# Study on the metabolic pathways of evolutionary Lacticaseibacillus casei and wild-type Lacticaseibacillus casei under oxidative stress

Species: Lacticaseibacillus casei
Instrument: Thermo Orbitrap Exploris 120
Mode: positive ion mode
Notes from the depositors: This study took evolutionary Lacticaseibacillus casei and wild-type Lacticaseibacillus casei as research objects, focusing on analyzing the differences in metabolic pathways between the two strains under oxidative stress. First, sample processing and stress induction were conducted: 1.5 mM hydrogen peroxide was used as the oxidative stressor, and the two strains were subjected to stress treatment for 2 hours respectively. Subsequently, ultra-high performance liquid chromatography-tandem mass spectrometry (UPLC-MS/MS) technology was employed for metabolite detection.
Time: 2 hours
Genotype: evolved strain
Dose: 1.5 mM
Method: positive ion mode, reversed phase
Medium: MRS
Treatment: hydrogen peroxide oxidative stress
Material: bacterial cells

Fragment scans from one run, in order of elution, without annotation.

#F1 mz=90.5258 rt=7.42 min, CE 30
+++ (40-100%): m/z 44.0495
++ (10-40%): m/z 75.7915

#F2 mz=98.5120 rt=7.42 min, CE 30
+++ (40-100%): m/z 56.9648
++ (10-40%): m/z 70.0651
+ (0-10%): m/z 57.0698	71.0602

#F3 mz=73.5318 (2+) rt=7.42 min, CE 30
+++ (40-100%): m/z 46.0651	56.0495	57.0335
++ (10-40%): m/z 56.0524	59.2629	69.1501	71.0289	87.0695	101.6461	116.9157	118.5792

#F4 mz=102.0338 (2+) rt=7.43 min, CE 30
+++ (40-100%): m/z 61.0073	70.0126	81.5205
++ (10-40%): m/z 79.0178	90.5258	102.0338
+ (0-10%): m/z 49.4993	56.9648	58.5045	61.5090	70.5145	82.0226

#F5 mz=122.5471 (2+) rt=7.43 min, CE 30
+++ (40-100%): m/z 61.0073	70.0126	79.0178	81.5205	90.5258	102.0337
+ (0-10%): m/z 56.9648	58.5045	70.5145	82.0225	88.0231	99.5310	102.5355	122.5470

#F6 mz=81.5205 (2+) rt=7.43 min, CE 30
+++ (40-100%): m/z 42.6357	47.9227	61.0074	70.0126

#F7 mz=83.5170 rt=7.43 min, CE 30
+++ (40-100%): m/z 42.0338
+ (0-10%): m/z 43.0372

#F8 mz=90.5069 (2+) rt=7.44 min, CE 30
+++ (40-100%): m/z 44.0495
++ (10-40%): m/z 46.6310	49.9582	50.4252	53.1002	103.7076	142.6788

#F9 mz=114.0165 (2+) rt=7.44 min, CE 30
+++ (40-100%): m/z 81.9957	91.0007	93.5035	102.5086	114.0168
++ (10-40%): m/z 93.0043	94.0032	102.0099	121.9566	143.9742
+ (0-10%): m/z 68.0493	72.9904	94.5022	101.5088

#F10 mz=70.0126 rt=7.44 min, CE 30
+++ (40-100%): m/z 54.2221

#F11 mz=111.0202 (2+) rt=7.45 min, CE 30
+++ (40-100%): m/z 78.9989	90.5069	99.5121	111.0201
++ (10-40%): m/z 83.9967	88.0042	91.5046	115.9640
+ (0-10%): m/z 69.9936	91.0084	100.0125	100.5098	133.9744	138.9800

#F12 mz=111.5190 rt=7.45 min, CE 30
+++ (40-100%): m/z 78.9989	79.9966	88.0042
++ (10-40%): m/z 42.0338	69.9937	83.9967	84.9945	89.0019	97.9998	100.0124
+ (0-10%): m/z 70.9917	91.0083	93.0018	98.9973

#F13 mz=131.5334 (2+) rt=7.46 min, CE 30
+++ (40-100%): m/z 90.5069	99.5121	111.0201
++ (10-40%): m/z 78.9989	86.0964	88.0042	91.5046	112.0178
+ (0-10%): m/z 91.0088	100.0140	100.5098	111.5218	131.5334	138.9799

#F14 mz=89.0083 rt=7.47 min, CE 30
+++ (40-100%): m/z 46.0651	72.0443	77.9985	89.0078
++ (10-40%): m/z 87.0039

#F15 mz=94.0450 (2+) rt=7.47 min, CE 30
+++ (40-100%): m/z 62.0238	71.0291	73.5318	82.5371	94.0451
++ (10-40%): m/z 71.5298	74.0327	83.0376
+ (0-10%): m/z 53.0188	62.5244	81.9957	82.9945	91.0014	114.5585

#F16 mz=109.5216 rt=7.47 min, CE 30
+++ (40-100%): m/z 77.9987	87.0040
++ (10-40%): m/z 42.0338	68.9934	82.9965	89.0082	98.0135
+ (0-10%): m/z 77.0011	86.0064	90.0082

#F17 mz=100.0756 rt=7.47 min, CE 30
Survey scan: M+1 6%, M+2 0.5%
+++ (40-100%): m/z 100.0756
+ (0-10%): m/z 59.0604

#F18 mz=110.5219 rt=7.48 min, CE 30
+++ (40-100%): m/z 77.9987	78.9990	88.0042
++ (10-40%): m/z 42.0338	68.9935	69.9936	82.9965	83.9967	87.0040	97.9998
+ (0-10%): m/z 90.0082	91.0079	93.0021	100.0126

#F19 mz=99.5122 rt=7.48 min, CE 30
+++ (40-100%): m/z 47.9746	58.0289	69.0334	72.0443	79.0812	82.0650

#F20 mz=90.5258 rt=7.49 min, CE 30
+++ (40-100%): m/z 44.0495
+ (0-10%): m/z 88.0043

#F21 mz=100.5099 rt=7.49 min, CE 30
+++ (40-100%): m/z 59.0603
++ (10-40%): m/z 60.0444

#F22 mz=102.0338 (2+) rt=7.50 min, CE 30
+++ (40-100%): m/z 61.0073	70.0126	81.5205
++ (10-40%): m/z 79.0178	90.5258	102.0337
+ (0-10%): m/z 49.4993	56.9648	58.5046	61.5090	70.5145	82.0224

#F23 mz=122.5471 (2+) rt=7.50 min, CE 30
+++ (40-100%): m/z 61.0073	70.0126	79.0179	81.5206	90.5258	102.0338
+ (0-10%): m/z 56.9648	58.5046	70.5146	82.0226	88.0231	91.0278	102.5357	122.5472

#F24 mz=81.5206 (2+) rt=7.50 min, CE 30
+++ (40-100%): m/z 54.0339	61.0074	70.0126	72.5161	79.5319	81.5205	91.5747
++ (10-40%): m/z 46.5276	106.4216

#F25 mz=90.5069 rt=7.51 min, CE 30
+++ (40-100%): m/z 44.0495
+ (0-10%): m/z 51.9910	72.0444	78.9991

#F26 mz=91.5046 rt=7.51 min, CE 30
+++ (40-100%): m/z 45.0529	52.9908

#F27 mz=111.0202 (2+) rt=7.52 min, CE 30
+++ (40-100%): m/z 78.9989	90.5069	99.5121	111.0201
++ (10-40%): m/z 83.9967	88.0042	115.9641
+ (0-10%): m/z 69.9936	79.9965	91.0087	91.5046	100.5096	133.9745	138.9800

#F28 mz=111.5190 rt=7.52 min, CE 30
+++ (40-100%): m/z 78.9989	79.9967	88.0042
++ (10-40%): m/z 42.0338	69.9936	83.9967	84.9944	89.0019	91.0087
+ (0-10%): m/z 70.9917	93.0019	97.0095	97.9997	100.0132

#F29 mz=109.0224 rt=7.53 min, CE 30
+++ (40-100%): m/z 77.9987	87.0040	89.0082
++ (10-40%): m/z 42.0338	77.0011	86.0063	98.0135	109.0222
+ (0-10%): m/z 68.9934	82.9966	90.0086

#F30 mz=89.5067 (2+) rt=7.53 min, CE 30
+++ (40-100%): m/z 44.0495	77.9987
++ (10-40%): m/z 87.0040	89.5068	98.5120	110.0199	113.9637
+ (0-10%): m/z 42.0339	71.0683	72.0446	72.0808	77.5002	86.5054	125.8555
